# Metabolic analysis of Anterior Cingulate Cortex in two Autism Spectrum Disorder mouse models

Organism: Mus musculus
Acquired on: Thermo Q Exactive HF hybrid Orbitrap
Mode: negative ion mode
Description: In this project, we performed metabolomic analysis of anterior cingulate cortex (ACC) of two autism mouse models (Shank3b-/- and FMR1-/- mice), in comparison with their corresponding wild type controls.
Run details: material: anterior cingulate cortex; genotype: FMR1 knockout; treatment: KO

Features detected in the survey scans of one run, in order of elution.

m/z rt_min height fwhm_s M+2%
171.007 1.17 5.5e5 4 -
191.069 1.17 5.4e5 7 -
241.012 1.17 4.4e5 5 -
133.041 1.17 4.3e5 5 -
617.109 1.17 4.1e5 3 -
321.986 1.17 3.8e5 3 -
262.985 1.17 3.8e5 3 -
189.052 1.17 3.5e5 4 -
203.068 1.17 2.9e5 3 -
334.852 1.17 1.3e6 3 -
401.938 1.17 1.2e6 3 -
309.048 1.17 1.0e6 3 -
275.945 1.17 1.0e6 3 -
228.050 1.17 1.0e6 4 -
477.908 1.17 9.5e5 4 -
345.035 1.17 9.0e5 3 -
295.032 1.17 6.8e5 6 -
214.034 1.17 6.6e5 4 -
359.051 1.17 6.4e5 3 -
273.039 1.17 6.2e5 4 -
368.060 1.17 5.9e5 3 -
405.050 1.17 5.8e5 4 -
363.983 1.17 5.4e5 3 -
447.064 1.17 4.9e5 5 -
463.037 1.17 4.3e5 4 -
147.044 1.17 3.8e5 3 -
133.028 1.17 3.6e5 4 -
173.239 1.17 3.6e5 5 -
131.035 1.17 3.5e5 5 -
174.848 1.17 3.2e5 4 -
205.036 1.17 2.6e5 3 -
303.014 1.17 2.6e5 4 -
341.944 1.19 1.1e6 3 -
331.056 1.19 9.4e5 3 -
613.142 1.19 9.3e5 4 -
289.946 1.19 8.5e5 5 -
357.918 1.19 7.9e5 3 -
160.062 1.19 7.7e5 5 -
239.017 1.19 7.2e5 6 -
222.015 1.19 6.3e5 4 -
339.022 1.19 5.7e5 3 -
319.936 1.19 5.6e5 4 -
277.033 1.19 5.3e5 4 -
323.048 1.19 4.6e5 3 -
236.016 1.19 4.6e5 3 -
154.013 1.19 4.5e5 4 -
250.032 1.19 3.7e5 7 -
228.065 1.19 3.4e5 4 -
307.074 1.20 1.3e6 4 -
184.002 1.20 1.2e6 7 -
189.989 1.20 1.1e6 4 -
170.903 1.20 1.1e6 4 -
241.961 1.20 9.7e5 4 -
219.979 1.20 8.7e5 4 -
611.146 1.20 7.3e5 4 -
542.871 1.20 6.8e5 3 -
337.012 1.20 6.6e5 4 -
224.925 1.20 6.5e5 4 -
209.031 1.20 6.4e5 5 -
132.056 1.20 5.9e5 4 -
225.987 1.20 5.5e5 4 -
257.935 1.20 5.4e5 4 -
101.025 1.20 4.9e5 5 -
301.009 1.20 4.8e5 4 -
172.900 1.20 4.7e5 3 -
117.020 1.20 3.8e5 6 -
227.945 1.20 3.7e5 4 -
377.894 1.20 3.4e5 4 -
127.015 1.20 3.4e5 341 -
368.982 1.20 2.8e5 4 -
199.938 1.22 1.2e6 3 -
273.001 1.22 1.1e6 4 -
288.975 1.22 1.1e6 4 -
125.007 1.22 8.9e5 4 -
298.025 1.22 8.4e5 4 -
315.025 1.22 8.3e5 4 -
302.983 1.22 7.4e5 4 -
422.913 1.22 7.4e5 4 -
116.973 1.22 7.1e5 6 -
105.020 1.22 6.5e5 4 -
346.973 1.22 6.0e5 5 -
305.070 1.22 4.8e5 4 -
161.994 1.22 4.7e5 4 -
132.947 1.22 4.5e5 5 -
220.930 1.22 3.5e5 4 -
466.932 1.22 3.1e5 4 -
358.994 1.22 3.0e5 4 -
106.981 1.22 3.0e5 4 -
113.036 1.22 2.6e5 4 -
214.049 1.22 2.4e5 5 -
124.992 1.23 1.1e6 3 -
218.995 1.23 1.1e6 4 -
606.076 1.23 1.1e6 4 -
245.044 1.23 9.9e5 4 -
208.985 1.23 9.2e5 5 -
265.021 1.23 8.1e5 5 -
251.033 1.23 7.6e5 4 -
205.018 1.23 6.4e5 4 -
280.995 1.23 6.4e5 4 -
314.098 1.23 6.3e5 4 -
